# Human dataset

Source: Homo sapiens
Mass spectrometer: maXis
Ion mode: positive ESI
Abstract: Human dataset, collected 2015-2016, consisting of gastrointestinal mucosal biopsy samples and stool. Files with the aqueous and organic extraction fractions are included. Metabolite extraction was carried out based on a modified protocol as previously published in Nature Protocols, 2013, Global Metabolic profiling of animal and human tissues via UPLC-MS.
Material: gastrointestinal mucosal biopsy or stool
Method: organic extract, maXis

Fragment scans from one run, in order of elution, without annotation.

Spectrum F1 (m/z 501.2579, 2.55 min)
          MZ    Abundance
-------------------------
    485.2451           47
    286.1230           36
    260.1821           39
    258.0942           40
    243.1200           61
    242.0996           29
    226.1087           33
    225.1114           41
    216.0855           41
    200.1675           28
    197.1173           32
    189.1128           32
    147.1045           28
    129.0945          100

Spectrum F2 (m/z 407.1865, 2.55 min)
          MZ    Abundance
-------------------------
    243.1167           16
    227.1022           69
    217.1209           20
    209.0888           19
    189.0749           20
    181.0964           18
    178.1234           28
    166.0499           17
    159.0704           20
    141.0932           16
    131.0730           61
    129.0937           47
    120.0737           45
    110.0644          100

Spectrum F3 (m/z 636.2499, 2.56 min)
          MZ    Abundance
-------------------------
    428.2050           16
    373.1692           26
    345.1756           45
    302.1363           13
    264.0859           42
    261.0945           14
    260.0915          100
    203.0738           62
    187.0966           14
    175.0792           38
    143.1092           34
    133.0523           28
    127.0787           22
    104.0461           12

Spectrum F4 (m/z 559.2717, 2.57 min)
          MZ    Abundance
-------------------------
    357.1526           27
    331.1756            5
    313.1657           12
    246.1285            8
    242.1333            6
    229.1032           28
    225.1081            6
    214.1405           12
    202.1127            9
    201.1100          100
    197.1151           13
    196.1308            7
    156.0899            6
    101.0634           12

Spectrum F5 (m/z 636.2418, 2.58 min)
          MZ    Abundance
-------------------------
    633.3369           37
    447.1597           28
    392.1762           47
    295.1246           34
    264.0851           42
    260.0877           58
    203.0705          100
    187.0928           55
    185.1502           31
    175.0768           42
    143.1074           39
    136.0719           28
    129.0930           43
    120.0724           34

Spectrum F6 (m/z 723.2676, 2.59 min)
          MZ    Abundance
-------------------------
    480.1747           29
    409.1426           47
    391.1328           34
    373.1650           25
    315.1091           62
    296.1415           24
    281.0932           26
    244.0761           47
    243.1171           44
    215.1241          100
    200.0885           66
    183.0625           27
    166.0741           32
    120.0714           40

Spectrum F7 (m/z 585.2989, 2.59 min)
          MZ    Abundance
-------------------------
    428.2618            9
    343.1422           10
    300.1747           34
    299.1538           11
    298.1224           16
    230.1369           39
    230.0643          100
    213.0388           19
    212.0538           13
    202.0705           21
    185.0452           23
    169.0872           18
    141.0932           10
    129.0948           44

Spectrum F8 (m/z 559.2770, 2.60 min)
          MZ    Abundance
-------------------------
    357.1545           23
    331.1770            7
    313.1677           13
    246.1312           12
    242.1379           11
    229.1053           32
    225.1111           10
    214.1424           15
    202.1152            8
    201.1112          100
    197.1158           20
    196.1325            7
    129.0943            9
    101.0640           18

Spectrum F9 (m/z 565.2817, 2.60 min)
          MZ    Abundance
-------------------------
    328.1751           40
    262.1225           34
    243.1199           47
    240.1206           48
    226.1044           44
    223.1434           23
    215.1265           92
    213.0762           49
    197.1176           37
    186.1120           24
    185.0811           22
    129.0943          100
    120.0726           38
    102.0480           23

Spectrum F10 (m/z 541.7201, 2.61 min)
          MZ    Abundance
-------------------------
    538.1963           40
    423.2068           21
    308.1529           21
    238.1039           17
    212.0912           21
    209.0896          100
    192.0647           29
    181.0965           27
    169.0856           21
    156.0665           26
    136.0673           31
    129.0944           31
    120.0730           18
    110.0641           53

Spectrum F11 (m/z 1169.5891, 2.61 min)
          MZ    Abundance
-------------------------
   1169.5898          100
    680.2298           15
    641.2878           16
    635.2643           13
    613.3004           15
    529.3049           15
    528.2126           25
    473.2167           15
    472.2102           51
    471.1921           15
    343.1411           14
    299.1540           24
    230.0636           12
    129.0920           12

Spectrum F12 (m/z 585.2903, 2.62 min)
          MZ    Abundance
-------------------------
    343.1383           13
    300.1697           46
    299.1510           13
    298.1181           20
    230.1348           39
    230.0609          100
    213.0363           20
    212.0512           13
    202.0684           29
    186.0739           13
    185.0430           29
    169.0845           23
    141.0925           16
    129.0928           65
